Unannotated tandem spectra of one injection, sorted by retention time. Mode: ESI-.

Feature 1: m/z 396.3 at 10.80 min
395.4 = 1.00

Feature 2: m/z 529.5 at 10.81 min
527.4 = 0.24
529.5 = 1.00

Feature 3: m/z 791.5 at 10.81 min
113.0 = 0.11
116.9 = 0.18
126.9 = 0.31
791.5 = 1.00

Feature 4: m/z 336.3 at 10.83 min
126.9 = 0.05
336.3 = 1.00

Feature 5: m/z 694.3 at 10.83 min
116.9 = 0.90
531.4 = 0.53
622.4 = 0.62
694.4 = 1.00

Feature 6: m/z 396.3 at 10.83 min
336.3 = 1.00

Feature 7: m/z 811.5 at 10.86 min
116.9 = 0.49
126.9 = 0.48
215.0 = 0.22
281.3 = 0.21
416.9 = 0.22
511.7 = 0.32
811.5 = 1.00

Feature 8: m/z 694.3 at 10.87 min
218.8 = 1.00
256.3 = 0.65
694.4 = 0.84

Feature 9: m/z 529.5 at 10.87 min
527.4 = 0.18
529.5 = 1.00

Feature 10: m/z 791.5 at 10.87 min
116.9 = 0.49
131.1 = 0.32
732.5 = 0.30
791.5 = 1.00

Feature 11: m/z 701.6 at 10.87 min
641.6 = 1.00
642.6 = 0.52
643.6 = 0.12

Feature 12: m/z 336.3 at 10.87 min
211.1 = 0.25
336.3 = 1.00

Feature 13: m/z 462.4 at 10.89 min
112.0 = 0.88
122.1 = 0.05
124.0 = 0.07
151.0 = 0.04
166.1 = 0.71
167.1 = 0.13
184.1 = 0.57
185.1 = 0.09
462.4 = 1.00

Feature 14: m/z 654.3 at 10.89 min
105.0 = 0.02
115.0 = 0.04
119.0 = 0.03
145.0 = 0.08
163.0 = 0.04
171.0 = 0.04
189.0 = 0.18
213.0 = 0.03
312.3 = 1.00
313.3 = 0.18
356.3 = 0.02
484.3 = 0.32
485.3 = 0.08

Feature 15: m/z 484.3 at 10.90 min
145.0 = 1.00

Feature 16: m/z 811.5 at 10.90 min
116.9 = 0.21
117.9 = 0.09
126.9 = 0.21
161.1 = 0.10
281.2 = 0.17
811.5 = 1.00

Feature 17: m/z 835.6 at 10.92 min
235.1 = 0.02
253.1 = 0.04
255.2 = 0.58
256.2 = 0.08
283.2 = 0.02
301.2 = 1.00
302.2 = 0.20
491.3 = 0.06
537.3 = 0.11
538.3 = 0.05
775.5 = 0.08
776.5 = 0.04
835.6 = 0.02

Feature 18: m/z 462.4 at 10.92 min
112.0 = 0.91
124.0 = 0.07
138.1 = 0.09
166.1 = 0.72
167.1 = 0.14
184.1 = 0.90
185.1 = 0.10
462.4 = 1.00

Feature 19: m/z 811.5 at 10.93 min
116.9 = 0.26
126.9 = 0.29
171.1 = 0.10
620.5 = 0.09
811.5 = 1.00

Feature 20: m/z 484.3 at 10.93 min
126.9 = 0.53
312.3 = 1.00

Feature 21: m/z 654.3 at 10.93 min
115.0 = 0.04
116.9 = 0.03
117.9 = 0.03
145.0 = 0.14
163.0 = 0.09
169.0 = 0.03
171.0 = 0.04
189.0 = 0.13
190.5 = 0.03
312.3 = 1.00
313.3 = 0.16
314.3 = 0.04
410.4 = 0.02
484.3 = 0.31
485.3 = 0.13
541.1 = 0.02

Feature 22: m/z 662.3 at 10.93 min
126.9 = 0.08
205.2 = 0.05
255.2 = 0.05
312.3 = 0.08
313.3 = 0.05
363.2 = 0.41
364.2 = 0.05
496.8 = 0.06
531.4 = 0.45
532.4 = 0.09
601.5 = 0.22
602.5 = 0.15
602.5 = 0.05
617.5 = 1.00
618.5 = 0.22

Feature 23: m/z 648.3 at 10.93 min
103.8 = 1.00
174.1 = 0.91

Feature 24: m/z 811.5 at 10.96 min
116.9 = 0.08
247.1 = 0.11
255.2 = 0.12
303.2 = 0.07
811.5 = 0.07
811.5 = 1.00

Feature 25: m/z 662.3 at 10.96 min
227.0 = 0.05
312.3 = 0.11
363.2 = 0.21
363.2 = 0.05
364.2 = 0.06
531.4 = 0.31
532.4 = 0.13
601.4 = 0.09
601.5 = 0.27
602.5 = 0.10
617.4 = 0.07
617.5 = 1.00
618.5 = 0.30

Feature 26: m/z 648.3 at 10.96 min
113.0 = 1.00

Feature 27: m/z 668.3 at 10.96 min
116.9 = 1.00
117.9 = 0.11
153.1 = 0.11
312.3 = 0.13
312.3 = 0.13
533.4 = 0.29
604.5 = 0.11

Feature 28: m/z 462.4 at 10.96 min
112.0 = 1.00
116.9 = 0.16
166.0 = 0.34
166.1 = 0.85
184.1 = 0.78
186.1 = 0.23
462.4 = 0.58

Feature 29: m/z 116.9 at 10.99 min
100.9 = 0.40
116.9 = 1.00

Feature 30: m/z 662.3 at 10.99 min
126.9 = 0.08
214.8 = 0.07
281.2 = 0.08
312.3 = 0.09
313.3 = 0.09
322.5 = 0.06
331.3 = 0.07
363.2 = 0.36
531.4 = 0.37
532.4 = 0.18
601.5 = 0.34
602.4 = 0.12
617.5 = 1.00
618.5 = 0.46
662.6 = 0.07

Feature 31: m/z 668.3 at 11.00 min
116.9 = 1.00
283.3 = 0.11
311.3 = 0.10
533.3 = 0.16
560.3 = 0.13
620.5 = 0.11

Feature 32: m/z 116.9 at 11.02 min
100.9 = 0.45
116.9 = 1.00

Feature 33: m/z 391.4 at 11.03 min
269.1 = 0.27
331.3 = 0.39
391.4 = 1.00

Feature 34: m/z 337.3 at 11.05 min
337.3 = 1.00

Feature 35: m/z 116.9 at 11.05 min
100.9 = 0.45
116.9 = 1.00

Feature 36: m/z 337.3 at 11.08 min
337.3 = 1.00

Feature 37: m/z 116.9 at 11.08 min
100.9 = 0.44
116.9 = 1.00

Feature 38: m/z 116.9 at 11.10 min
100.9 = 0.43
116.9 = 1.00

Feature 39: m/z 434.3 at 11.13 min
116.9 = 0.18
312.3 = 0.42
313.3 = 0.18
337.3 = 1.00
338.3 = 0.34

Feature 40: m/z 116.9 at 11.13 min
100.9 = 0.43
116.9 = 1.00

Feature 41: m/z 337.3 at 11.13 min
337.3 = 1.00

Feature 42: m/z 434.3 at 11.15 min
312.3 = 1.00
337.3 = 0.98

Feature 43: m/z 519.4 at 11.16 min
185.1 = 0.05
245.9 = 0.05
473.4 = 1.00
474.4 = 0.23
475.4 = 0.15

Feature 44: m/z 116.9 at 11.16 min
100.9 = 0.42
116.9 = 1.00

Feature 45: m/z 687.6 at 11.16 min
134.9 = 0.05
302.7 = 0.03
324.3 = 0.04
329.3 = 0.03
357.3 = 0.05
536.4 = 0.02
641.6 = 1.00
642.6 = 0.53
643.5 = 0.02
643.6 = 0.14
687.6 = 0.03

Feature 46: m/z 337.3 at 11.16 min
337.3 = 1.00

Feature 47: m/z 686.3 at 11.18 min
116.9 = 0.03
126.9 = 0.07
134.9 = 0.05
312.3 = 0.04
324.3 = 0.05
641.6 = 1.00
642.6 = 0.27

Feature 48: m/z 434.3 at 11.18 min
312.3 = 1.00
337.3 = 0.75

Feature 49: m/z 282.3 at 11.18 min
264.3 = 0.80
282.3 = 0.87
282.3 = 1.00

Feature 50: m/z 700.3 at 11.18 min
312.3 = 0.06
641.6 = 1.00
642.6 = 0.33

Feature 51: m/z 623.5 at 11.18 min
126.9 = 0.48
171.1 = 0.84
211.2 = 0.40
212.2 = 0.44
237.2 = 0.53
255.2 = 0.53
265.2 = 0.89
319.2 = 0.46
320.2 = 0.46
363.2 = 0.61
367.3 = 0.60
449.3 = 0.43
493.3 = 1.00
494.3 = 0.49
533.4 = 0.43
623.4 = 0.85

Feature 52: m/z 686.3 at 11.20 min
116.9 = 0.04
134.9 = 0.12
298.3 = 0.03
312.3 = 0.10
313.3 = 0.03
476.3 = 0.05
535.4 = 0.04
627.6 = 0.03
641.6 = 1.00
642.6 = 0.34
643.6 = 0.03

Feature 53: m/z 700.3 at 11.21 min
312.3 = 0.12
313.3 = 0.02
516.3 = 0.02
641.6 = 1.00
642.6 = 0.35

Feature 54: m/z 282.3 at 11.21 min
281.2 = 0.58
282.3 = 1.00

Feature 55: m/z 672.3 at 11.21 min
116.9 = 0.03
282.3 = 1.00
283.3 = 0.25

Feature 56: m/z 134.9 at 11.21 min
100.9 = 0.18
134.9 = 1.00

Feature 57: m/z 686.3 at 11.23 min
245.0 = 0.03
305.0 = 0.04
312.3 = 0.12
330.3 = 0.03
357.3 = 0.03
426.3 = 0.03
456.3 = 0.04
476.3 = 0.05
496.3 = 0.03
516.3 = 0.04
626.6 = 0.03
641.6 = 1.00
642.6 = 0.30
643.6 = 0.04

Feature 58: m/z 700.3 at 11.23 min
312.3 = 0.21
313.3 = 0.06
476.3 = 0.05
477.3 = 0.02
496.3 = 0.06
516.3 = 0.04
641.5 = 0.02
641.6 = 1.00
642.6 = 0.30

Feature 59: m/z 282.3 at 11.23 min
281.2 = 0.78
282.3 = 1.00

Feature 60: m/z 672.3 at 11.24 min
116.9 = 0.03
282.3 = 1.00
283.3 = 0.18

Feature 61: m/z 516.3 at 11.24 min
184.9 = 0.83
185.1 = 1.00
496.3 = 0.94

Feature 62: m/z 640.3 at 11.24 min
161.1 = 0.49
284.3 = 0.47
312.3 = 1.00
313.3 = 0.42

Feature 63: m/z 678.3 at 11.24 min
126.9 = 1.00
577.4 = 0.29

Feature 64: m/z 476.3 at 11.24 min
416.3 = 0.76
436.3 = 0.74
474.4 = 1.00
476.4 = 0.72

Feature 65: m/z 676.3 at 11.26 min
126.9 = 0.47
255.2 = 0.40
281.2 = 0.43
282.3 = 0.56
283.3 = 1.00
284.3 = 0.42
617.5 = 0.54
618.5 = 0.37

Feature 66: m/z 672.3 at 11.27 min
116.9 = 0.03
282.3 = 1.00
283.3 = 0.19

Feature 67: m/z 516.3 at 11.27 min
365.2 = 0.74
416.3 = 0.67
436.3 = 1.00

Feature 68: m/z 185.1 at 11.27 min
185.1 = 1.00

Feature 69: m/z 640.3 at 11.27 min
161.1 = 1.00
312.3 = 0.94
456.3 = 0.54

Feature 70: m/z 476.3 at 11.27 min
253.1 = 0.75
384.3 = 0.90
474.4 = 0.88
474.4 = 0.86
476.4 = 1.00

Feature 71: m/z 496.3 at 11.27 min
185.0 = 0.08
363.2 = 1.00
364.2 = 0.21
365.2 = 0.19
433.3 = 0.63
434.3 = 0.21
435.3 = 0.12

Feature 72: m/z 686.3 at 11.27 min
134.9 = 0.05
251.2 = 0.03
312.3 = 0.31
313.3 = 0.07
477.3 = 0.04
496.3 = 0.05
535.4 = 0.03
560.3 = 0.05
639.4 = 0.05
641.5 = 0.03
641.6 = 1.00
642.6 = 0.35
655.4 = 0.03

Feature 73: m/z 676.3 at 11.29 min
283.3 = 0.92
284.3 = 1.00
617.5 = 0.76
617.5 = 0.69

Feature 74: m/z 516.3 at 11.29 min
436.3 = 1.00
456.3 = 0.61

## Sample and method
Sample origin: Asparagopsis taxiformis
Instrument: Bruker timsTOF
Study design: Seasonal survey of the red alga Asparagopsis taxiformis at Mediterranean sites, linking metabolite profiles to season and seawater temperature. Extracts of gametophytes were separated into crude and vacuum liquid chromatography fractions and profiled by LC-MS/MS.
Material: gametophyte thalli
Time: Summer
Sampling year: 2022
Run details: month: 6; sample source: sample
Dataset: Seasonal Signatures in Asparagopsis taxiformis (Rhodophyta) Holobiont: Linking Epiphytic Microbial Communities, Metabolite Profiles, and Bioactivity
